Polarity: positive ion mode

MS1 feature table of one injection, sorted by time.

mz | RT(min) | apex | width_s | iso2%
113.963 | 7.86 | 6.9e1 | 19 | -
171.993 | 7.86 | 1.8e1 | 8 | -
114.974 | 7.86 | 1.4e1 | 6 | -
156.963 | 7.86 | 1.4e1 | 5 | -
141.960 | 7.87 | 5.5e1 | 17 | -
115.964 | 7.87 | 2.2e1 | 12 | -
110.014 | 7.88 | 2.2e1 | 4 | -
145.935 | 7.89 | 1.8e1 | 4 | -
257.228 | 7.90 | 3.3e1 | 4 | -
111.982 | 7.91 | 2.9e1 | 4 | -
608.312 | 7.91 | 2.0e1 | 7 | -
154.985 | 7.91 | 2.0e1 | 4 | -
143.957 | 7.91 | 1.6e1 | 5 | -
157.999 | 7.91 | 1.5e1 | 13 | -
638.237 | 7.92 | 6.7e1 | 10 | -
607.302 | 7.92 | 5.7e1 | 2 | -
602.353 | 7.92 | 2.9e1 | 5 | -
182.977 | 7.92 | 1.8e1 | 8 | -
112.954 | 7.92 | 1.4e1 | 3 | -
568.308 | 7.92 | 4.3e1 | 9 | -
100.505 | 7.92 | 1.7e1 | 3 | -
531.291 | 7.93 | 4.2e1 | 5 | -
639.233 | 7.93 | 3.8e1 | 9 | -
641.231 | 7.93 | 1.4e1 | 6 | -
301.250 | 7.94 | 5.5e1 | 12 | -
112.015 | 7.94 | 4.2e1 | 25 | -
550.303 | 7.95 | 7.4e1 | 8 | -
682.266 | 7.95 | 1.8e1 | 6 | -
680.273 | 7.95 | 1.7e1 | 10 | -
299.233 | 7.95 | 1.3e1 | 5 | -
602.337 | 7.97 | 2.2e1 | 7 | -
130.002 | 7.97 | 1.1e1 | 3 | -
531.298 | 7.99 | 2.9e1 | 7 | -
115.965 | 8.01 | 2.2e1 | 7 | -
568.319 | 8.02 | 2.2e1 | 4 | -
114.970 | 8.02 | 1.8e1 | 6 | -
143.959 | 8.03 | 1.4e1 | 4 | -
100.508 | 8.05 | 2.6e1 | 8 | -
139.986 | 8.06 | 2.1e1 | 3 | -
112.958 | 8.06 | 1.8e1 | 2 | -
186.956 | 8.07 | 5.2e1 | 10 | -
141.957 | 8.07 | 5.1e1 | 4 | -
145.930 | 8.08 | 2.0e1 | 12 | -
258.890 | 8.08 | 1.4e1 | 8 | -
241.889 | 8.09 | 1.9e1 | 5 | -
143.960 | 8.10 | 1.7e1 | 3 | -
156.967 | 8.13 | 2.4e1 | 5 | -
115.961 | 8.13 | 2.0e1 | 4 | -
111.983 | 8.13 | 3.3e1 | 10 | -
159.961 | 8.13 | 1.9e1 | 7 | -
154.989 | 8.13 | 1.6e1 | 5 | -
139.988 | 8.15 | 2.4e1 | 5 | -
169.975 | 8.16 | 2.1e1 | 13 | -
143.954 | 8.16 | 1.8e1 | 6 | -
156.973 | 8.19 | 1.6e1 | 5 | -
111.516 | 8.19 | 1.6e1 | 4 | -
113.016 | 8.21 | 1.2e1 | 6 | -
100.510 | 8.22 | 2.1e1 | 4 | -
241.881 | 8.23 | 1.8e1 | 5 | -
186.957 | 8.26 | 6.7e1 | 10 | -
139.985 | 8.28 | 2.5e1 | 9 | -
114.971 | 8.28 | 1.6e1 | 5 | -
171.994 | 8.28 | 1.5e1 | 5 | -
182.989 | 8.28 | 1.2e1 | 2 | -
143.954 | 8.29 | 1.4e1 | 3 | -
141.958 | 8.30 | 5.2e1 | 7 | -
112.963 | 8.30 | 2.0e1 | 4 | -
159.965 | 8.30 | 1.9e1 | 8 | -
100.506 | 8.30 | 3.1e1 | 16 | -
110.017 | 8.31 | 3.2e1 | 56 | -
228.197 | 8.35 | 1.2e1 | 4 | -
171.991 | 8.35 | 1.5e1 | 5 | -
113.014 | 8.38 | 1.5e1 | 6 | -
115.963 | 8.39 | 2.6e1 | 7 | -
169.983 | 8.39 | 1.8e1 | 3 | -
149.956 | 8.39 | 1.5e1 | 8 | -
111.524 | 8.39 | 1.4e1 | 4 | -
154.992 | 8.41 | 1.9e1 | 5 | -
303.883 | 8.41 | 1.3e1 | 7 | -
169.977 | 8.41 | 1.5e1 | 7 | -
140.996 | 8.41 | 1.1e1 | 6 | -
111.981 | 8.43 | 2.2e1 | 5 | -
100.508 | 8.44 | 1.9e1 | 5 | -
184.980 | 8.46 | 1.9e1 | 4 | -
241.881 | 8.47 | 2.5e1 | 10 | -
117.933 | 8.48 | 1.5e1 | 4 | -
141.958 | 8.49 | 5.9e1 | 10 | -
143.957 | 8.50 | 1.6e1 | 11 | -
145.928 | 8.53 | 1.9e1 | 8 | -
139.983 | 8.54 | 1.8e1 | 5 | -
171.990 | 8.56 | 2.1e1 | 7 | -
159.960 | 8.56 | 2.0e1 | 4 | -
112.958 | 8.57 | 2.0e1 | 8 | -
113.016 | 8.57 | 1.2e1 | 5 | -
241.888 | 8.57 | 2.1e1 | 7 | -
169.975 | 8.57 | 1.8e1 | 6 | -
156.968 | 8.60 | 1.2e1 | 6 | -
111.521 | 8.61 | 1.7e1 | 9 | -
186.956 | 8.62 | 6.2e1 | 24 | -
111.981 | 8.62 | 2.1e1 | 6 | -
182.975 | 8.62 | 1.4e1 | 3 | -
115.964 | 8.65 | 2.8e1 | 14 | -
117.959 | 8.66 | 1.1e1 | 8 | -
115.969 | 8.67 | 2.1e1 | 5 | -
112.954 | 8.71 | 1.8e1 | 4 | -
111.985 | 8.73 | 2.5e1 | 7 | -
112.519 | 8.73 | 1.2e1 | 9 | -
112.514 | 8.74 | 1.2e1 | 2 | -
159.965 | 8.76 | 1.4e1 | 5 | -
171.992 | 8.78 | 2.2e1 | 5 | -
241.887 | 8.80 | 3.0e1 | 8 | -
128.951 | 8.81 | 6.8e1 | 82 | -
145.929 | 8.81 | 1.6e1 | 4 | -
115.964 | 8.83 | 2.4e1 | 35 | -
156.965 | 8.83 | 1.6e1 | 7 | -
182.977 | 8.83 | 1.2e1 | 7 | -
141.959 | 8.84 | 6.4e1 | 30 | -
186.953 | 8.87 | 5.9e1 | 7 | -
158.003 | 8.87 | 1.2e1 | 4 | -
100.509 | 8.88 | 2.1e1 | 6 | -
112.958 | 8.88 | 2.1e1 | 10 | -
149.949 | 8.91 | 1.3e1 | 7 | -
110.015 | 8.92 | 3.0e1 | 5 | -
128.952 | 8.94 | 5.5e1 | 5 | -
110.018 | 8.94 | 3.3e1 | 16 | -
186.957 | 8.95 | 5.0e1 | 8 | -
111.979 | 8.96 | 2.9e1 | 4 | -
140.995 | 8.97 | 1.9e1 | 4 | -
111.518 | 8.97 | 1.8e1 | 8 | -
157.999 | 8.98 | 1.4e1 | 9 | -
100.505 | 9.00 | 2.5e1 | 4 | -
143.960 | 9.00 | 2.1e1 | 7 | -
184.984 | 9.00 | 1.7e1 | 7 | -
241.885 | 9.01 | 2.3e1 | 10 | -
419.219 | 9.03 | 5.3e1 | 7 | -
404.206 | 9.03 | 4.6e1 | 3 | -
121.064 | 9.03 | 3.2e1 | 3 | -
145.930 | 9.03 | 1.6e1 | 4 | -
369.159 | 9.03 | 1.4e1 | 8 | -
466.220 | 9.04 | 4.8e1 | 12 | -
267.123 | 9.04 | 3.7e1 | 6 | -
171.987 | 9.07 | 1.6e1 | 14 | -
405.201 | 9.07 | 1.6e1 | 7 | -
117.956 | 9.07 | 1.5e1 | 6 | -
411.172 | 9.07 | 1.2e1 | 5 | -
105.069 | 9.08 | 6.4e1 | 16 | -
419.224 | 9.10 | 5.2e1 | 15 | -
489.093 | 9.11 | 1.1e1 | 6 | -
110.015 | 9.12 | 2.8e1 | 6 | -
111.984 | 9.12 | 2.7e1 | 6 | -
404.204 | 9.12 | 4.3e1 | 11 | -
389.175 | 9.12 | 2.8e1 | 7 | -
171.990 | 9.12 | 1.6e1 | 14 | -
281.097 | 9.14 | 2.4e1 | 7 | -
433.235 | 9.15 | 4.1e1 | 10 | -
143.954 | 9.15 | 1.8e1 | 5 | -
112.958 | 9.16 | 1.6e1 | 4 | -
130.966 | 9.17 | 6.4e1 | 21 | -
790.367 | 9.18 | 1.6e1 | 5 | -
145.928 | 9.18 | 1.6e1 | 5 | -
410.160 | 9.18 | 5.6e1 | 12 | -
172.974 | 9.22 | 1.1e1 | 6 | -
267.123 | 9.23 | 3.8e1 | 6 | -
110.017 | 9.23 | 3.3e1 | 16 | -
184.986 | 9.23 | 1.4e1 | 5 | -
466.215 | 9.24 | 2.6e1 | 5 | -
101.070 | 9.24 | 1.3e1 | 5 | -
186.957 | 9.25 | 5.3e1 | 14 | -
159.966 | 9.25 | 1.2e1 | 3 | -
405.201 | 9.25 | 1.1e1 | 2 | -
145.929 | 9.27 | 1.4e1 | 5 | -
139.984 | 9.28 | 3.1e1 | 7 | -
143.956 | 9.29 | 2.4e1 | 5 | -
112.957 | 9.29 | 2.1e1 | 7 | -
130.965 | 9.33 | 6.1e1 | 28 | -
111.518 | 9.33 | 2.2e1 | 29 | -
141.957 | 9.35 | 6.0e1 | 5 | -
140.992 | 9.35 | 1.7e1 | 5 | -
186.955 | 9.38 | 5.1e1 | 18 | -
143.960 | 9.38 | 1.9e1 | 3 | -
113.016 | 9.38 | 1.7e1 | 3 | -
101.071 | 9.42 | 1.2e1 | 10 | -
182.978 | 9.45 | 1.9e1 | 6 | -
159.962 | 9.46 | 1.7e1 | 7 | -
258.885 | 9.47 | 1.5e1 | 4 | -
154.983 | 9.47 | 1.4e1 | 5 | -
141.958 | 9.48 | 5.0e1 | 14 | -
158.001 | 9.48 | 1.6e1 | 10 | -
111.982 | 9.53 | 3.3e1 | 7 | -
115.965 | 9.53 | 2.3e1 | 10 | -
128.951 | 9.54 | 5.5e1 | 13 | -
184.984 | 9.55 | 2.3e1 | 11 | -
154.989 | 9.55 | 1.7e1 | 7 | -
113.965 | 9.56 | 7.1e1 | 4 | -
303.884 | 9.56 | 1.4e1 | 6 | -
139.985 | 9.56 | 2.7e1 | 10 | -
112.957 | 9.56 | 2.2e1 | 13 | -
143.963 | 9.58 | 1.7e1 | 4 | -
140.998 | 9.58 | 1.2e1 | 6 | -
110.017 | 9.60 | 3.7e1 | 38 | -
